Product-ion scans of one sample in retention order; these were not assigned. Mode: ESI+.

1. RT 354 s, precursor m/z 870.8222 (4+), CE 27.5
```
1. '241.772': 909
2. '283.175': 1157
3. '309.280': 10000
4. '310.283': 2507
5. '397.495': 1017
```

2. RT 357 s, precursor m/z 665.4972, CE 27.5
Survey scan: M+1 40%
```
1. '73.944': 534
2. '84.945': 529
3. '91.952': 2515
4. '136.045': 574
5. '196.070': 650
6. '200.859': 582
7. '226.150': 577
8. '301.923': 693
9. '665.499': 10000
```

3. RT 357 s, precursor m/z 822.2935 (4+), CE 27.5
```
1. '309.279': 10000
2. '310.283': 1602
3. '322.836': 479
4. '511.773': 632
5. '763.491': 1143
6. '1294.987': 746
7. '2676.711': 870
8. '2727.549': 882
```

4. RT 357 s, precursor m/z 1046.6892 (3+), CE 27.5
```
1. '219.725': 683
2. '247.976': 665
3. '253.891': 688
4. '309.279': 10000
5. '309.311': 997
6. '310.284': 2729
7. '397.607': 951
8. '467.693': 802
9. '537.004': 852
10. '541.486': 1003
11. '654.589': 940
12. '1052.870': 1155
13. '1696.466': 1216
14. '2033.713': 1144
```

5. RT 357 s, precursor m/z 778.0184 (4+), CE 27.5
```
1. '215.380': 562
2. '264.496': 576
3. '283.263': 1085
4. '309.280': 10000
5. '310.283': 2598
6. '382.144': 909
7. '441.301': 731
8. '639.241': 873
9. '751.693': 851
10. '866.247': 833
11. '2805.260': 1169
```

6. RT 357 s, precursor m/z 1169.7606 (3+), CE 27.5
```
1. '261.350': 2418
2. '309.280': 10000
3. '508.051': 3406
4. '791.603': 3271
5. '806.869': 3628
6. '1147.226': 3677
7. '1413.308': 3999
8. '2199.302': 4495
9. '2847.408': 4414
```

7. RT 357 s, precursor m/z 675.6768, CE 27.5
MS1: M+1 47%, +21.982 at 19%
```
1. '53.980': 1627
2. '91.955': 3496
3. '184.074': 10000
4. '185.077': 3171
5. '292.838': 1658
6. '353.366': 1774
7. '362.953': 2146
8. '365.298': 1952
9. '365.710': 2076
```

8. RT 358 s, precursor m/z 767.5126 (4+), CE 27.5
```
1. '283.264': 972
2. '309.280': 10000
3. '310.284': 1956
4. '364.059': 831
5. '397.295': 901
6. '509.648': 882
7. '585.918': 1113
8. '605.495': 1010
9. '1286.451': 1089
10. '1636.884': 1177
11. '1946.122': 1426
12. '2043.267': 1272
```

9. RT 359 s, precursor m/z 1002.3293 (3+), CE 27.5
```
1. '244.767': 566
2. '309.280': 10000
3. '310.283': 1920
4. '344.725': 557
5. '412.211': 674
6. '435.494': 639
7. '445.795': 612
8. '498.150': 732
9. '913.408': 753
10. '1513.768': 778
11. '1831.840': 875
12. '2473.301': 983
```

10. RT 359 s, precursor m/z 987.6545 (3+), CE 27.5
```
1. '309.280': 10000
2. '310.283': 1075
3. '358.892': 679
4. '487.832': 666
5. '504.463': 745
6. '547.582': 863
7. '627.097': 845
8. '846.484': 876
9. '846.633': 751
10. '1005.740': 869
11. '1064.046': 900
12. '1274.216': 883
13. '1574.602': 902
14. '1638.038': 1001
```

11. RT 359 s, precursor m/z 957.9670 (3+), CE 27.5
```
1. '250.934': 780
2. '302.391': 790
3. '309.279': 10000
4. '310.283': 1493
5. '391.667': 842
6. '521.633': 820
7. '772.957': 1008
```

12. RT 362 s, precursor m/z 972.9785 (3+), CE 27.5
```
1. '294.259': 646
2. '298.025': 623
3. '309.280': 10000
4. '310.283': 1920
5. '611.438': 1077
6. '1216.282': 1128
7. '1282.661': 1010
8. '2084.158': 1027
```

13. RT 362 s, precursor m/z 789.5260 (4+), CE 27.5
```
1. '278.560': 742
2. '283.263': 618
3. '309.280': 10000
4. '310.283': 2047
5. '311.292': 792
6. '366.759': 650
7. '389.296': 618
8. '1857.924': 995
9. '1896.265': 883
```

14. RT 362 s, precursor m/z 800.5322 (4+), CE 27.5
```
1. '234.887': 595
2. '309.280': 10000
3. '310.283': 2378
4. '332.017': 602
5. '397.396': 635
6. '401.327': 591
7. '557.312': 750
8. '1147.411': 820
9. '1505.468': 823
```

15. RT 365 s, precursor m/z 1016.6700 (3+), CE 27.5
```
1. '256.280': 532
2. '285.518': 551
3. '285.789': 724
4. '292.064': 541
5. '309.280': 10000
6. '310.283': 1644
7. '712.008': 801
8. '776.822': 740
9. '818.235': 867
```

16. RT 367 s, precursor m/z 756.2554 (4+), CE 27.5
```
1. '214.295': 1450
2. '309.280': 10000
3. '310.283': 2639
4. '514.591': 2145
5. '1321.928': 2524
6. '2633.483': 2593
```

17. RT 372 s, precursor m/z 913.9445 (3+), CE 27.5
```
1. '257.901': 623
2. '309.280': 10000
3. '310.285': 1102
4. '435.298': 731
5. '441.550': 903
6. '458.692': 660
7. '489.168': 925
8. '513.069': 758
9. '548.285': 848
10. '583.228': 755
11. '1088.064': 1005
12. '2631.732': 1218
```

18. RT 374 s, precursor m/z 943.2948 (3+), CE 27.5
```
1. '306.369': 356
2. '309.280': 10000
3. '310.284': 2004
4. '690.226': 523
5. '806.904': 489
6. '891.018': 513
7. '1103.309': 519
8. '1664.291': 558
9. '1932.482': 660
10. '2674.280': 583
```

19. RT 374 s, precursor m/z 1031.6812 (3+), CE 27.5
```
1. '269.146': 703
2. '309.280': 10000
3. '310.283': 1181
4. '411.563': 781
5. '413.758': 854
6. '465.059': 809
7. '508.974': 908
8. '554.045': 754
```

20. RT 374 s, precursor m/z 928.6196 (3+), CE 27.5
```
1. '200.938': 482
2. '204.209': 471
3. '271.563': 682
4. '276.954': 611
5. '309.280': 10000
6. '310.284': 1978
7. '319.246': 538
8. '665.338': 750
9. '711.284': 738
10. '718.488': 722
11. '737.394': 601
12. '771.128': 809
13. '1463.487': 768
14. '1986.721': 961
```

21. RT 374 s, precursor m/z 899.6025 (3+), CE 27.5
```
1. '201.941': 692
2. '209.692': 718
3. '309.280': 10000
4. '310.282': 1307
5. '332.999': 897
6. '341.214': 902
7. '376.675': 896
8. '429.082': 879
9. '473.416': 991
10. '526.922': 936
11. '598.163': 868
12. '799.939': 1183
```

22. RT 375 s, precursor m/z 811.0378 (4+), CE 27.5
```
1. '309.280': 10000
2. '310.284': 1204
3. '325.010': 1150
4. '445.783': 1068
5. '1042.538': 1219
6. '1535.440': 1537
7. '1584.999': 1427
```

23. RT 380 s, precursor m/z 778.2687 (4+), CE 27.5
```
1. '225.388': 1185
2. '309.279': 10000
3. '310.281': 1572
4. '422.706': 1238
5. '483.584': 1400
6. '682.317': 1444
7. '2927.528': 2089
```

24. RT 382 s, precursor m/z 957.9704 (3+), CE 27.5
```
1. '309.280': 10000
2. '309.314': 643
3. '310.284': 1428
4. '322.625': 363
5. '325.943': 349
6. '405.066': 344
7. '486.441': 416
8. '706.576': 398
9. '724.109': 387
10. '1664.821': 565
11. '1777.612': 552
12. '2567.550': 490
```

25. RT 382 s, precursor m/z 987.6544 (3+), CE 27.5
```
1. '303.415': 439
2. '307.329': 439
3. '309.280': 10000
4. '310.283': 1367
5. '479.753': 630
6. '541.616': 531
7. '800.879': 499
8. '1224.736': 594
9. '1593.180': 641
```

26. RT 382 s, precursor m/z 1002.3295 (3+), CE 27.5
```
1. '264.851': 481
2. '309.280': 10000
3. '310.285': 1713
4. '676.517': 730
5. '687.025': 623
6. '724.017': 676
7. '1843.440': 745
```

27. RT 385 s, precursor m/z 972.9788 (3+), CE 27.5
```
1. '234.283': 370
2. '290.035': 440
3. '309.280': 10000
4. '310.284': 1554
5. '327.204': 444
6. '375.444': 473
7. '399.259': 416
8. '511.203': 484
9. '753.772': 501
10. '946.904': 540
11. '1571.465': 563
```

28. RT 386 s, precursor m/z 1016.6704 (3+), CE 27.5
```
1. '259.239': 852
2. '264.647': 812
3. '309.280': 10000
4. '310.285': 1340
5. '448.672': 1248
6. '458.804': 1152
7. '623.290': 1273
8. '651.913': 1143
9. '822.987': 1340
10. '858.350': 1235
11. '1028.345': 1379
12. '1349.862': 1305
13. '3016.634': 1532
```

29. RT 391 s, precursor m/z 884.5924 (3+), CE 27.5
```
1. '190.741': 649
2. '259.754': 738
3. '309.280': 10000
4. '310.285': 2188
5. '838.906': 1098
6. '1094.740': 1322
```

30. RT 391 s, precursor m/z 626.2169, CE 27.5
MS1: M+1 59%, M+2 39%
```
1. '52.436': 2632
2. '55.611': 2407
3. '65.439': 3008
4. '68.229': 2832
5. '91.606': 2593
6. '91.953': 10000
7. '94.248': 2905
8. '165.872': 2979
9. '253.576': 3083
10. '254.665': 3242
11. '317.147': 3806
```

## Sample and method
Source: Mus musculus
Mass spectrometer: Thermo Q Exactive Orbitrap
Study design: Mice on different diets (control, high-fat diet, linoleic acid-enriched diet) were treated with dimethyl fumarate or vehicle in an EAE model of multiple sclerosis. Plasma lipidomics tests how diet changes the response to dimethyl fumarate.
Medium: high-fat diet
Treatment: dimethyl fumarate
Material: blood plasma
Run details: diet: HFD; sample source: Plasma
Project: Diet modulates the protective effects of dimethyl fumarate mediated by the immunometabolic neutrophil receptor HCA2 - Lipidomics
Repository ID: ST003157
